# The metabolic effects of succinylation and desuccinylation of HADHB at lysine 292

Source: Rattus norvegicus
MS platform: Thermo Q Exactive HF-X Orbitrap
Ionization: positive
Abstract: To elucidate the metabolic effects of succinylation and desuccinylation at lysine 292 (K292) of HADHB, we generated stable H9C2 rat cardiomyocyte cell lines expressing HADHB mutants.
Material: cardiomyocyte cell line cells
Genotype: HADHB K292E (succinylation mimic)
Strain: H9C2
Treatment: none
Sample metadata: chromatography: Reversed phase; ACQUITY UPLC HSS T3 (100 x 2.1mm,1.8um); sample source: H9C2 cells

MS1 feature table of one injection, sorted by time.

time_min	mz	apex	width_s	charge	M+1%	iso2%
0.94	155.974	4.6e6	3	-	-	-
0.94	90.527	4.6e6	3	-	-	-
0.94	164.008	4.6e6	5	-	-	-
0.94	277.063	4.2e6	5	-	-	-
0.94	280.093	4.1e6	6	-	-	-
0.94	189.135	3.9e6	6	-	-	-
0.94	95.044	3.5e6	5	-	-	-
0.94	94.546	3.4e6	5	-	-	-
0.94	81.521	3.4e6	3	-	-	-
0.94	150.014	3.1e6	16	-	-	-
0.94	284.073	2.9e6	5	-	-	-
0.94	170.092	2.8e6	4	-	-	-
0.94	181.028	2.8e6	4	-	-	-
0.94	185.990	2.6e6	6	-	-	-
0.94	207.972	2.3e6	15	-	-	-
0.94	222.029	2.1e6	5	-	-	-
0.94	377.007	1.9e6	3	-	-	-
0.94	110.522	1.9e6	4	-	-	-
0.94	165.131	1.9e6	3	-	-	-
0.94	352.055	1.8e6	3	-	-	-
0.94	127.123	1.8e6	3	-	-	-
0.94	220.067	1.5e6	3	-	-	-
0.94	98.097	1.4e6	6	-	-	-
0.94	204.056	1.4e6	5	-	-	-
0.94	302.115	1.3e6	5	-	-	-
0.94	229.941	1.3e6	3	-	-	-
0.94	152.032	1.1e6	7	-	-	-
0.94	150.000	1.1e6	5	-	-	-
0.94	171.982	8.5e5	4	-	-	-
0.96	308.091	8.5e6	5	-	-	-
0.96	176.103	7.7e6	3	-	-	-
0.96	403.030	7.0e6	4	-	-	-
0.96	133.074	6.0e6	5	-	-	-
0.96	155.073	4.7e6	3	-	-	-
0.96	110.027	4.0e6	4	-	-	-
0.96	102.115	3.3e6	2	-	-	-
0.96	159.077	3.1e6	3	-	-	-
0.96	460.987	3.0e6	4	-	-	-
0.96	134.027	2.8e6	8	-	-	-
0.96	215.223	2.6e6	6	-	-	-
0.96	162.112	2.5e6	5	-	-	-
0.96	283.988	1.8e6	3	-	-	-
0.96	185.960	1.6e6	5	-	-	-
0.96	347.903	1.4e6	4	-	-	-
0.96	366.110	1.0e6	4	-	-	-
0.96	144.102	7.2e5	10	-	-	-
0.97	289.944	4.8e6	5	-	-	-
0.97	311.984	4.3e6	4	-	-	-
0.97	258.111	3.4e6	5	-	-	-
0.97	522.985	3.2e6	4	-	-	-
0.97	326.014	2.3e6	5	-	-	-
0.97	323.011	2.3e6	4	-	-	-
0.97	409.903	2.1e6	4	-	-	-
0.97	501.004	1.6e6	2	-	-	-
0.97	381.047	1.5e6	3	-	-	-
0.97	336.839	1.2e6	10	-	-	-
0.98	170.042	7.2e6	4	-	-	-
0.98	404.848	4.1e6	7	-	-	-
0.98	249.156	2.4e6	4	-	-	-
0.98	290.001	2.4e6	4	-	-	-
0.98	431.942	1.9e6	3	-	-	-
0.98	409.959	1.4e6	3	-	-	-
0.98	445.973	1.4e6	2	-	-	-
0.98	366.140	1.3e6	5	-	-	-
0.98	440.825	1.1e6	8	-	-	-
0.98	485.064	9.9e5	4	-	-	-
0.99	240.926	8.7e6	10	-	-	-
0.99	278.881	5.3e6	10	-	-	-
0.99	502.827	5.3e6	6	-	-	-
0.99	398.838	3.5e6	7	-	-	-
0.99	480.844	2.7e6	7	-	-	-
0.99	384.151	2.2e6	4	-	-	-
0.99	114.055	2.0e6	11	-	-	-
0.99	244.896	1.3e6	7	-	-	-
0.99	256.899	9.9e5	10	-	-	-
0.99	233.117	6.6e5	8	-	-	-
0.99	156.102	6.5e5	5	-	-	-
0.99	698.779	6.2e5	4	-	-	-
1.00	360.884	4.5e6	10	-	-	-
1.00	622.782	2.8e6	6	-	-	-
1.00	600.800	2.4e6	6	-	-	-
1.00	235.170	1.8e6	11	-	-	-
1.00	518.800	1.8e6	4	-	-	-
1.00	458.859	1.6e6	5	-	-	-
1.00	185.154	1.1e6	9	-	-	-
1.00	560.785	9.9e5	6	-	-	-
1.00	496.816	9.4e5	7	-	-	-
1.00	80.974	9.3e5	8	-	-	-
1.00	153.041	6.9e5	8	-	-	-
1.00	264.912	6.6e5	4	-	-	-
1.02	116.995	3.1e6	11	-	-	-
1.02	338.902	2.8e6	9	-	-	-
1.02	113.000	2.4e6	10	-	-	-
1.02	742.739	1.2e6	4	-	-	-
1.02	75.058	1.0e6	7	-	-	-
1.02	529.982	8.5e5	9	-	-	-
1.02	526.093	7.1e5	4	-	-	-
1.02	556.835	6.1e5	3	-	-	-
1.02	213.185	6.1e5	7	-	-	-
1.03	108.081	5.2e6	342	-	-	-
